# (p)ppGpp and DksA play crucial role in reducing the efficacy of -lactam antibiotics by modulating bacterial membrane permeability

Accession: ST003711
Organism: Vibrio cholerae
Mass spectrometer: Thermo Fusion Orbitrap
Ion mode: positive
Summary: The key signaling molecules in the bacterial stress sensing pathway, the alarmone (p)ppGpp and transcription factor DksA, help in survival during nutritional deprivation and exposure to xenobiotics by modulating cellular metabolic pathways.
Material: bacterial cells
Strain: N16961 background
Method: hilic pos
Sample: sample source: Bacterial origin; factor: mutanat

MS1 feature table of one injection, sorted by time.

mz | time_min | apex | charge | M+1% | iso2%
328.899 | 3.05 | 1.4e4 | - | - | -
516.303 | 3.05 | 1.4e4 | - | - | -
348.326 | 3.05 | 1.4e4 | - | - | -
132.102 | 3.05 | 1.3e4 | - | - | -
86.097 | 3.05 | 1.3e4 | - | - | -
385.343 | 3.05 | 1.3e4 | - | - | -
129.066 | 3.05 | 1.1e4 | - | - | -
297.217 | 3.05 | 1.1e4 | - | - | -
151.097 | 3.05 | 8.2e3 | - | - | -
115.075 | 3.05 | 7.8e3 | - | - | -
146.081 | 3.05 | 7.5e3 | - | - | -
361.208 | 3.08 | 7.8e4 | - | - | -
298.115 | 3.08 | 5.5e4 | 1 | 15 | -
347.193 | 3.08 | 4.1e4 | - | - | -
242.284 | 3.08 | 4.1e4 | - | - | -
317.182 | 3.08 | 3.6e4 | - | - | -
316.187 | 3.08 | 3.5e4 | - | - | -
314.111 | 3.08 | 3.3e4 | - | - | -
486.292 | 3.08 | 2.8e4 | - | - | -
399.164 | 3.08 | 1.9e4 | - | - | -
517.298 | 3.08 | 1.8e4 | - | - | -
338.148 | 3.08 | 1.8e4 | - | - | -
346.223 | 3.08 | 1.8e4 | - | - | -
459.281 | 3.08 | 1.7e4 | - | - | -
473.297 | 3.08 | 1.6e4 | - | - | -
97.040 | 3.08 | 1.4e4 | - | - | -
260.186 | 3.08 | 1.3e4 | - | - | -
534.291 | 3.08 | 1.2e4 | - | - | -
531.314 | 3.08 | 8.2e3 | - | - | -
81.045 | 3.08 | 7.2e3 | - | - | -
244.263 | 3.11 | 7.9e4 | - | - | -
396.126 | 3.11 | 7.3e4 | - | - | -
307.065 | 3.11 | 7.2e4 | - | - | -
345.021 | 3.11 | 7.0e4 | - | - | -
127.073 | 3.11 | 4.9e4 | - | - | -
291.228 | 3.11 | 4.6e4 | - | - | -
362.993 | 3.11 | 4.4e4 | - | - | -
306.166 | 3.11 | 3.7e4 | - | - | -
224.091 | 3.11 | 3.1e4 | - | - | -
113.048 | 3.11 | 3.0e4 | - | - | -
